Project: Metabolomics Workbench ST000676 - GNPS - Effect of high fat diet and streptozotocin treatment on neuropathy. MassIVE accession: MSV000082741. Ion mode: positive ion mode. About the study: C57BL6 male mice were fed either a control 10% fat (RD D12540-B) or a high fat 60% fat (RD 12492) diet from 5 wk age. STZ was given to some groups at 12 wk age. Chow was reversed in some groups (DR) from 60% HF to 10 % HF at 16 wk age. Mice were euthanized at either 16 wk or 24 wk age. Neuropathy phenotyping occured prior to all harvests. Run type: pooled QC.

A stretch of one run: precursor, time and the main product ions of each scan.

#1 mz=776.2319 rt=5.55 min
DOMINANT: m/z 776.2318
MAJOR: m/z 355.0699	371.1010
MINOR: m/z 281.0507	341.0178	429.0867	445.1194	503.1078	593.4538	717.4443	741.1965
TRACE: m/z 184.0722	207.0320	221.0867	223.0622	266.9994	297.0803	389.1066	415.0365	519.1371	689.5560

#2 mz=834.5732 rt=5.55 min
DOMINANT: m/z 834.5665
MINOR: m/z 313.2714	649.5170	752.5175
TRACE: m/z 184.0720	185.1173	311.2405	385.2743	391.2775	427.3831	444.4034	489.3145	561.3098	623.4985	641.5033	641.5278	717.4696	774.5198	776.5078	776.5674	816.5441	817.4420

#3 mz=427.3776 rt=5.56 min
DOMINANT: m/z 185.1160	427.3730
MINOR: m/z 121.0990	139.1095	297.2456	410.3918
TRACE: m/z 71.0855	85.0992	97.0620	105.0301	149.0128	203.1239	203.1382	315.2501	315.2610	315.2685	383.1674	410.3167

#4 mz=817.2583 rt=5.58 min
DOMINANT: m/z 817.2564
MAJOR: m/z 730.5394
MINOR: m/z 219.1727
TRACE: m/z 59.0630	179.1071	184.0704	220.1758	234.1889	470.2236	526.3060	576.3032	582.3499	688.3870	688.4123	744.4607	800.5262	804.5349	804.5651	805.5617	806.5681	807.5156

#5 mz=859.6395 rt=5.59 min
DOMINANT: m/z 413.2660
MINOR: m/z 469.3624

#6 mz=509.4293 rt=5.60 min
DOMINANT: m/z 509.4294
MINOR: m/z 59.0622	451.3858
TRACE: m/z 119.0303	151.0728	165.0917	179.1110	187.1505	233.1531	247.1702	247.2074	265.1910	293.2024	301.1381	301.1492	307.2247	373.3134	391.2735	391.3215	409.3290

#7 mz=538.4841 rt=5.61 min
DOMINANT: m/z 538.4901
MAJOR: m/z 88.1119	451.3764
MINOR: m/z 391.3352	409.3352	521.5156
TRACE: m/z 85.1021	151.0736	165.0901	175.1167	177.0932	179.1034	261.1870	265.1837	281.0488	307.2380	435.1700	451.3423	480.2442	485.4763	503.4906	505.1039

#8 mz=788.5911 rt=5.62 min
DOMINANT: m/z 730.5378
MAJOR: m/z 788.5858
MINOR: m/z 184.0728
TRACE: m/z 599.5026

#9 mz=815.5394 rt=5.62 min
DOMINANT: m/z 815.5444
MAJOR: m/z 804.5578
MINOR: m/z 219.1736
TRACE: m/z 184.0729	233.1875	621.4735	626.5119	632.4562	643.4545	643.4713	730.5332	742.4819	755.5080	756.4380	757.5519	767.4619	798.5309	798.5746	802.5466	803.5366	805.5529	806.5663

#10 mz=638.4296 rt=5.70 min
DOMINANT: m/z 621.3059	638.4274
MINOR: m/z 88.1135	509.1835	565.2458
TRACE: m/z 223.0482	335.1725	453.1184

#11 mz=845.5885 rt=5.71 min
DOMINANT: m/z 845.5865
MAJOR: m/z 758.5573
MINOR: m/z 757.5567
TRACE: m/z 59.0617	184.0728

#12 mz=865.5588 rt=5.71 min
DOMINANT: m/z 807.5623
MINOR: m/z 184.0730	854.5634
TRACE: m/z 778.5558	780.5409	782.5546	806.5665

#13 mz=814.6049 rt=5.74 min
DOMINANT: m/z 756.5514
MINOR: m/z 184.0729	814.6003

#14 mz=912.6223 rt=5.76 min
DOMINANT: m/z 854.5658
MINOR: m/z 912.6180
TRACE: m/z 184.0745

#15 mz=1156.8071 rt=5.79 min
DOMINANT: m/z 756.5499	778.5321	1156.8087
MAJOR: m/z 779.5337
MINOR: m/z 726.5598	757.5558
TRACE: m/z 184.0737	703.5686	704.5773	719.4689	725.5593	727.5498	780.5444	801.5481	802.5316	853.5527

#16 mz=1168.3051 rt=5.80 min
DOMINANT: m/z 1168.3151
MAJOR: m/z 778.5323	802.5309
MINOR: m/z 703.5797	725.5518	726.5609	779.5407	780.5498
TRACE: m/z 619.4731	667.4891	704.5775	719.4615	727.5558	756.5551	776.0550	803.5338	803.5571	830.5648	831.5642	852.5366	853.5586	854.5752

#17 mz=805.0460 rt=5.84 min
DOMINANT: m/z 184.0733
MINOR: m/z 780.5509	781.5572	802.5349	803.5359	805.0519
TRACE: m/z 185.0762	619.4658	621.4746	622.4851	703.5731	725.5532	744.4592	745.4721	746.4727	756.5518	757.5596	778.5375	779.5370

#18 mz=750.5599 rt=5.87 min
DOMINANT: m/z 750.5598
MINOR: m/z 184.0727
TRACE: m/z 703.5768	704.5706	722.5442	723.0573	725.5505

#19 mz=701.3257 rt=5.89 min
DOMINANT: m/z 184.0731
MAJOR: m/z 548.3842
MINOR: m/z 119.0846	414.3188	414.3340	684.4885
TRACE: m/z 268.2689	415.3404	550.4055	684.4552

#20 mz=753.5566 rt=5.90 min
DOMINANT: m/z 703.5744	725.5580
MAJOR: m/z 184.0727
MINOR: m/z 666.4808	704.5802	726.5682
TRACE: m/z 542.4931	619.4818	621.4792	666.5145	706.5392	707.5287	736.4050	745.4716	745.4973

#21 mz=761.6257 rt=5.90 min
DOMINANT: m/z 703.5750
MINOR: m/z 184.0726	761.6162

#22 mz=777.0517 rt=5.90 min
DOMINANT: m/z 725.5558
MINOR: m/z 184.0730	542.4898	645.4830	666.4977	726.5479	769.4760	777.0501
TRACE: m/z 646.4899	666.4696	667.4880	726.5716	730.5482	756.5452	756.5811

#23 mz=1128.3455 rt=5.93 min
DOMINANT: m/z 725.5557
MINOR: m/z 666.4872	726.5616	768.5419	769.4604	782.5628	804.5449	805.5618	828.5382	828.5736
TRACE: m/z 184.0785	705.5818	706.5700	744.5523	756.5534	756.5782	766.4957	766.5316	783.5836	807.5564	829.5247	829.5674

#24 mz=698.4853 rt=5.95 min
DOMINANT: m/z 547.3977	681.4711
MAJOR: m/z 413.3244	638.1561
MINOR: m/z 119.0851	267.2693	529.3963
TRACE: m/z 264.2647	395.3217	518.4930	521.1406	536.5052	594.1644	656.1643

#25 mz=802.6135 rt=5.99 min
DOMINANT: m/z 744.5515
MAJOR: m/z 219.1739
MINOR: m/z 184.0723	220.1772	619.4647	743.4624	785.5277
TRACE: m/z 782.5696

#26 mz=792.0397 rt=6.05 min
DOMINANT: m/z 733.5532
MAJOR: m/z 609.4811	754.5293
MINOR: m/z 184.0734	369.3520	370.3549	733.4601	734.5617	755.5394	792.0444
TRACE: m/z 146.9825	404.3882	405.3917	587.5034	645.4832	651.5320	695.4670	696.4738	732.5579	756.5415	769.4883

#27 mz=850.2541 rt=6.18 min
DOMINANT: m/z 850.2510
MAJOR: m/z 355.0703
MINOR: m/z 371.1014	429.0898	445.1208	815.2182
TRACE: m/z 184.0730	221.0855	223.0637	266.9987	281.0505	297.0829	341.0180	415.0372	503.1069	519.1385	577.1241

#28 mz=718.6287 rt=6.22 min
DOMINANT: m/z 184.0733
MINOR: m/z 185.0764
TRACE: m/z 124.9998	700.5834	716.3015

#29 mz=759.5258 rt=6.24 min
DOMINANT: m/z 184.0729
MAJOR: m/z 185.0753
MINOR: m/z 125.0003	757.1519
TRACE: m/z 86.0980	184.8569	184.9621	496.3393	497.3441	576.5048

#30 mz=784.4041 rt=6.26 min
DOMINANT: m/z 184.0730
MAJOR: m/z 185.0759
MINOR: m/z 186.0777	782.0743
TRACE: m/z 124.9997

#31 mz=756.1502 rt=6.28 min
DOMINANT: m/z 184.0727
MINOR: m/z 615.5380
TRACE: m/z 124.9999	185.0777	738.6190

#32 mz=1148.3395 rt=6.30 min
DOMINANT: m/z 758.5661	780.5508
MINOR: m/z 759.5716	781.5532	1148.3365
TRACE: m/z 184.0733	597.4812	721.4747

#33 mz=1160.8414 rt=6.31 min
DOMINANT: m/z 758.5661	780.5511
MAJOR: m/z 781.5539	782.5681	804.5527	1160.8395
MINOR: m/z 184.0744	759.5723	783.5735	805.5568
TRACE: m/z 597.5005	721.4760	722.4761	745.4933	784.5781	806.5544

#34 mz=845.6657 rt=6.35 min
DOMINANT: m/z 758.5688
MINOR: m/z 184.0734	787.5927
TRACE: m/z 786.5894

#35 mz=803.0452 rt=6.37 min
DOMINANT: m/z 803.0521
MINOR: m/z 184.0747	502.3333	504.3401
TRACE: m/z 219.1765	220.1810	478.3245	479.3397	503.3137	599.4911	601.5079	623.4780	662.4229	662.4562	782.5768	784.5559	784.5789	784.6146	785.5756	785.5959	786.6059	796.5236

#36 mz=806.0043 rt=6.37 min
DOMINANT: m/z 184.0736	784.5837	785.5885
MAJOR: m/z 623.5015	747.4929	786.5916
TRACE: m/z 146.9813	601.5197

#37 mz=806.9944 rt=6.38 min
DOMINANT: m/z 184.0734
MAJOR: m/z 623.5005	747.4926	748.4947
MINOR: m/z 601.5187	624.5000	784.5835	785.5859	786.5928
TRACE: m/z 146.9821	185.0770	602.5182	787.5923	803.9966

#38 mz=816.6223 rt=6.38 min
DOMINANT: m/z 758.5677
MINOR: m/z 184.0736	808.5805

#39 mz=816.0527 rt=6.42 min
DOMINANT: m/z 758.5692	816.0573
MINOR: m/z 184.0715
TRACE: m/z 219.1735	502.3350	504.3371	526.3354	527.3240	528.3293	674.4344	674.9404	806.5498	806.5742	808.5598	808.5922

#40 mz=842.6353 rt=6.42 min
DOMINANT: m/z 784.5844
MAJOR: m/z 842.6257
MINOR: m/z 184.0730
TRACE: m/z 783.4915

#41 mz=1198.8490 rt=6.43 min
DOMINANT: m/z 806.5648	1198.8542
MAJOR: m/z 807.5663
MINOR: m/z 784.5845	808.5790
TRACE: m/z 623.4939	747.4822	748.4906	785.5854	830.5647

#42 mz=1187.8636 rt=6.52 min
DOMINANT: m/z 784.5858	806.5637	1187.8518
MAJOR: m/z 785.5893	807.5706
MINOR: m/z 184.0739	772.5842	773.5959	796.5857	808.5769	808.6071	809.5833	810.5974	830.5638
TRACE: m/z 734.5698	756.5481	758.5518	759.5719	786.5940	831.5793	832.5770	833.5697

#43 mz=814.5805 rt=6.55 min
DOMINANT: m/z 758.5685
MAJOR: m/z 184.0732
TRACE: m/z 755.4930	796.5818	810.5966

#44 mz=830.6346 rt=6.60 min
DOMINANT: m/z 772.5851
MINOR: m/z 184.0731
TRACE: m/z 647.5019	771.4926

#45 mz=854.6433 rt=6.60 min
DOMINANT: m/z 796.5851
MINOR: m/z 184.0728

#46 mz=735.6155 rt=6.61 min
DOMINANT: m/z 184.0726
MAJOR: m/z 185.0758
TRACE: m/z 124.9997	733.2239

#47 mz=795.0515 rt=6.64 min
DOMINANT: m/z 184.0728	579.5344
MINOR: m/z 778.5609
TRACE: m/z 185.0760	760.5925	761.5889	762.5873	782.5717

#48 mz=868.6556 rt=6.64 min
DOMINANT: m/z 810.6017
MAJOR: m/z 868.6505
MINOR: m/z 184.0734

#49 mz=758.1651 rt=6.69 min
DOMINANT: m/z 184.0730
TRACE: m/z 185.0760

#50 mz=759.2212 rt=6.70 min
DOMINANT: m/z 184.0728
MINOR: m/z 185.0766
TRACE: m/z 186.0788

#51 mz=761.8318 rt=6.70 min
DOMINANT: m/z 184.0726
MAJOR: m/z 185.0748
MINOR: m/z 125.0001	759.1616
TRACE: m/z 86.0976	184.9622	496.3391	497.3426	578.5222

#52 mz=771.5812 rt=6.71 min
DOMINANT: m/z 760.5836
MAJOR: m/z 184.0727
MINOR: m/z 599.4988	723.4871	761.5848
TRACE: m/z 185.0759	577.5159

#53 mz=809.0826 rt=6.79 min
DOMINANT: m/z 750.5090
MAJOR: m/z 184.0730	625.5152	626.5178	749.5127	786.6032
MINOR: m/z 146.9809	579.5375	603.5338	604.5388	760.5834	761.5862	782.5682	783.5666	809.0865
TRACE: m/z 185.0775	599.4875	649.5121	773.5217	783.6084	788.6008	797.5182

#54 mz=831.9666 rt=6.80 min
DOMINANT: m/z 773.5060	810.6021	811.6045
MAJOR: m/z 184.0733	649.5153
MINOR: m/z 786.6004	812.6090
TRACE: m/z 627.5326

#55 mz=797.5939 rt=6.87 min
DOMINANT: m/z 786.6002
MINOR: m/z 184.0729	749.5123	787.6038
TRACE: m/z 625.5115

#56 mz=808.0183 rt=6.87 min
DOMINANT: m/z 786.6010	787.6039
MAJOR: m/z 184.0732	749.5043	788.6049
MINOR: m/z 625.5147
TRACE: m/z 185.0746	603.5387

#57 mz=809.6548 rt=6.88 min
DOMINANT: m/z 184.0734
MAJOR: m/z 750.5143	786.6021
MINOR: m/z 626.5213
TRACE: m/z 604.5367	625.5176	649.5140	749.5109	773.5132	787.6069

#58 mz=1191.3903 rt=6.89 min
DOMINANT: m/z 786.6006
MAJOR: m/z 787.6034	808.5745	809.5810	810.5995
MINOR: m/z 1191.3948
TRACE: m/z 184.0720	788.6083	811.6014

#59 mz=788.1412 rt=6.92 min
DOMINANT: m/z 184.0732
MAJOR: m/z 185.0761
TRACE: m/z 86.0979	125.0004	186.0780	785.0925	786.0921

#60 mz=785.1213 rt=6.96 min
DOMINANT: m/z 184.0724
MINOR: m/z 185.0777	782.5690
TRACE: m/z 760.5656	761.6014	774.6002	783.5585	783.5977

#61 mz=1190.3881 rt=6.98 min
DOMINANT: m/z 786.6030	808.5844	1190.3734
MINOR: m/z 774.5935	787.5995	809.5880
TRACE: m/z 184.0717	749.4800	783.5609	788.6098	796.5587	796.5887	797.5709	797.6185	798.6119	809.5521	810.6080	832.6093	834.5877	835.6123

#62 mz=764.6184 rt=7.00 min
DOMINANT: m/z 579.5353	764.6090
MINOR: m/z 184.0732	623.5391

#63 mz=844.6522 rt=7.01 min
DOMINANT: m/z 786.6025
MAJOR: m/z 844.6487
MINOR: m/z 184.0738
